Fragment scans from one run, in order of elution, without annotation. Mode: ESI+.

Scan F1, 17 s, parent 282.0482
|m/z|Intensität|
|---:|---:|
|70.066|3|
|70.898|2|
|84.081|2|
|112.896|20|
|114.893|2|
|135.003|2|
|150.007|2|
|150.077|71|
|154.134|3|
|169.986|10|
|192.054|2|
|207.987|8|
|214.006|2|
|223.946|8|
|223.969|2|
|245.954|16|
|282.048|100|

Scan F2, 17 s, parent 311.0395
|m/z|Intensität|
|---:|---:|
|104.107|4|
|169.986|21|
|174.896|4|
|175.002|100|
|185.960|26|
|212.852|12|

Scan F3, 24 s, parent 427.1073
|m/z|Intensität|
|---:|---:|
|84.045|5|
|120.081|4|
|121.084|3|
|122.027|5|
|130.051|4|
|158.922|4|
|159.028|100|
|177.033|7|
|231.043|5|
|291.070|57|
|298.052|12|
|307.044|8|

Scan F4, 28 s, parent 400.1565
|m/z|Intensität|
|---:|---:|
|70.066|3|
|90.055|25|
|132.077|100|
|137.046|27|
|184.073|3|
|190.013|4|

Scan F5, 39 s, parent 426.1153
|m/z|Intensität|
|---:|---:|
|69.898|4|
|70.066|3|
|81.034|4|
|103.055|3|
|109.029|5|
|120.081|100|
|136.062|26|
|166.086|73|

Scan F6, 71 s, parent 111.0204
|m/z|Intensität|
|---:|---:|
|78.999|4|
|82.053|4|
|83.050|3|
|83.061|7|
|88.005|100|
|97.010|77|
|100.011|5|
|106.015|4|

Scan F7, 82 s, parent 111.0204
|m/z|Intensität|
|---:|---:|
|56.966|3|
|78.999|4|
|83.061|6|
|88.005|100|
|97.010|72|
|100.011|5|
|106.015|5|

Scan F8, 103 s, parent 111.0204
|m/z|Intensität|
|---:|---:|
|78.999|4|
|83.061|6|
|88.005|100|
|97.010|71|
|100.011|4|
|106.015|5|

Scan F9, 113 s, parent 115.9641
|m/z|Intensität|
|---:|---:|
|70.066|100|
|74.938|10|
|92.949|5|
|93.037|5|

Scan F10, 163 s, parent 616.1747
|m/z|Intensität|
|---:|---:|
|61.907|5|
|468.103|3|
|482.118|4|
|483.126|14|
|497.142|36|
|498.149|54|
|557.163|76|
|616.175|100|

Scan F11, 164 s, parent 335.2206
|m/z|Intensität|
|---:|---:|
|55.055|37|
|67.055|52|
|79.055|44|
|81.070|55|
|91.055|53|
|93.070|42|
|105.070|63|
|107.049|28|
|117.070|49|
|119.086|40|
|121.065|30|
|129.070|40|
|131.086|57|
|133.065|42|
|143.085|41|
|145.101|34|
|147.080|31|
|155.085|30|
|169.101|31|
|171.117|49|
|173.096|29|
|189.127|27|
|199.112|79|
|217.122|63|
|281.189|28|
|299.200|86|
|317.210|100|
|335.219|78|

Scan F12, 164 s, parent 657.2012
|m/z|Intensität|
|---:|---:|
|61.907|4|
|86.097|3|
|483.126|11|
|497.142|27|
|498.150|51|
|557.163|67|
|616.176|100|

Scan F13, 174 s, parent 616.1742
|m/z|Intensität|
|---:|---:|
|61.907|4|
|483.125|6|
|497.142|15|
|498.149|30|
|557.162|58|
|616.175|100|

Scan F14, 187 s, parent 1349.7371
|m/z|Intensität|
|---:|---:|
|149.973|4|
|483.126|6|
|497.142|14|
|498.149|70|
|557.162|60|
|616.175|100|
|657.202|4|
|1349.741|66|

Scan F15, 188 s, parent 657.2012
|m/z|Intensität|
|---:|---:|
|61.907|5|
|70.066|3|
|86.097|5|
|184.074|4|
|468.103|3|
|483.127|11|
|497.142|28|
|498.150|50|
|557.163|75|
|616.176|100|

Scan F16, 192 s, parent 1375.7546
|m/z|Intensität|
|---:|---:|
|152.864|4|
|483.126|6|
|497.142|13|
|498.149|67|
|499.152|3|
|557.162|60|
|616.175|100|
|617.178|4|
|657.202|4|
|1375.755|71|

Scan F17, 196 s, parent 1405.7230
|m/z|Intensität|
|---:|---:|
|184.073|4|
|483.126|7|
|484.130|6|
|497.142|15|
|498.149|88|
|499.152|55|
|557.162|64|
|558.165|51|
|616.175|100|
|617.178|89|
|618.179|3|
|657.203|4|
|658.204|4|

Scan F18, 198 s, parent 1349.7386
|m/z|Intensität|
|---:|---:|
|149.973|4|
|483.126|5|
|497.142|12|
|498.149|66|
|557.162|61|
|616.175|100|
|657.202|4|
|1349.740|69|

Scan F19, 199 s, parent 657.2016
|m/z|Intensität|
|---:|---:|
|61.907|5|
|483.126|11|
|497.142|27|
|498.149|48|
|557.163|76|
|616.176|100|
|657.205|3|

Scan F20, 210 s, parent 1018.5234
|m/z|Intensität|
|---:|---:|
|483.126|5|
|497.142|11|
|498.149|40|
|557.162|43|
|616.175|100|
|657.202|4|

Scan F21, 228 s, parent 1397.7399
|m/z|Intensität|
|---:|---:|
|483.126|6|
|497.142|13|
|498.150|71|
|557.163|65|
|616.175|100|
|657.202|4|
|1397.742|71|

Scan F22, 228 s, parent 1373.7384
|m/z|Intensität|
|---:|---:|
|483.126|5|
|497.142|13|
|498.149|64|
|557.162|59|
|616.175|100|
|617.177|4|
|657.201|5|
|1373.740|78|

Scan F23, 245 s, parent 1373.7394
|m/z|Intensität|
|---:|---:|
|483.126|5|
|497.142|14|
|498.150|62|
|557.162|60|
|614.181|3|
|616.175|100|
|657.202|5|
|1373.741|71|

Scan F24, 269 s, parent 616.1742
|m/z|Intensität|
|---:|---:|
|61.908|4|
|482.118|4|
|483.126|15|
|497.141|37|
|498.149|62|
|557.162|100|
|616.175|99|

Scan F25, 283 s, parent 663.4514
|m/z|Intensität|
|---:|---:|
|57.071|48|
|91.054|6|
|105.070|3|
|147.117|6|
|153.070|3|
|251.046|12|
|327.077|100|
|383.140|74|
|439.202|86|
|495.194|4|
|495.265|66|
|551.329|75|
|607.390|73|
|663.454|23|

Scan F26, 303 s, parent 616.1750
|m/z|Intensität|
|---:|---:|
|61.907|4|
|89.953|3|
|105.084|2|
|133.822|3|
|237.148|2|
|449.235|3|
|483.127|14|
|497.141|31|
|498.149|53|
|510.817|3|
|540.803|3|
|557.163|76|
|592.280|3|
|616.176|100|

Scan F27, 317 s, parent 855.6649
|m/z|Intensität|
|---:|---:|
|67.055|9|
|69.071|5|
|71.086|12|
|78.003|4|
|81.070|12|
|86.875|4|
|95.075|4|
|95.085|11|
|100.007|3|
|109.102|4|
|133.978|4|
|134.158|4|
|227.284|4|
|293.211|4|
|333.204|14|
|602.693|5|
|846.350|5|
|855.665|100|

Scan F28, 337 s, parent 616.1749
|m/z|Intensität|
|---:|---:|
|61.907|4|
|468.102|4|
|482.118|4|
|483.126|12|
|497.142|32|
|498.150|48|
|557.163|68|
|616.175|100|

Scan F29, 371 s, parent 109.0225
|m/z|Intensität|
|---:|---:|
|74.998|3|
|77.002|11|
|86.007|100|
|95.012|13|
|98.014|8|
|109.023|5|

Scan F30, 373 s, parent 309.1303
|m/z|Intensität|
|---:|---:|
|59.931|6|
|70.066|11|
|72.081|7|
|76.022|4|
|84.045|8|
|84.081|10|
|84.960|7|
|86.097|4|
|105.997|3|
|110.071|8|
|129.102|6|
|159.905|3|
|169.033|3|
|193.122|3|
|285.693|3|
|294.914|3|
|309.130|100|

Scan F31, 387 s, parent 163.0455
|m/z|Intensität|
|---:|---:|
|80.946|16|
|84.960|8|
|93.070|3|
|98.956|4|
|105.034|29|
|107.086|3|
|116.966|38|
|121.957|3|
|122.019|8|
|138.034|7|
|139.982|57|
|140.030|100|
|163.046|48|

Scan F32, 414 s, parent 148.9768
|m/z|Intensität|
|---:|---:|
|93.070|4|
|95.049|6|
|105.034|100|
|121.029|5|

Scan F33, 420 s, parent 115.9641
|m/z|Intensität|
|---:|---:|
|70.066|100|
|71.050|3|
|72.081|4|
|74.938|14|
|88.076|3|
|92.949|9|
|93.037|6|
|115.964|4|

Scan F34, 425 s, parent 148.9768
|m/z|Intensität|
|---:|---:|
|93.070|4|
|95.050|6|
|105.034|100|
|121.028|4|

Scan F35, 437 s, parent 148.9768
|m/z|Intensität|
|---:|---:|
|53.039|3|
|95.050|5|
|105.034|100|
|121.029|7|

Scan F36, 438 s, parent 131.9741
|m/z|Intensität|
|---:|---:|
|69.070|4|
|86.097|100|
|99.004|12|
|122.019|20|

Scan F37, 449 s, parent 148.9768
|m/z|Intensität|
|---:|---:|
|93.070|3|
|95.050|6|
|105.034|100|
|121.029|3|

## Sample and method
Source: Golden Syrian hamster
MS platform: Q Exactive Plus
Preparation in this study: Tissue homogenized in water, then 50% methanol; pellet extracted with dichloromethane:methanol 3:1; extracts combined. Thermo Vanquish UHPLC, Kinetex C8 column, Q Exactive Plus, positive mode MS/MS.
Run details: method: C8 column, positive mode, Q Exactive Plus; treatment: antibiotics; health: uninfected; material: spleen
Title: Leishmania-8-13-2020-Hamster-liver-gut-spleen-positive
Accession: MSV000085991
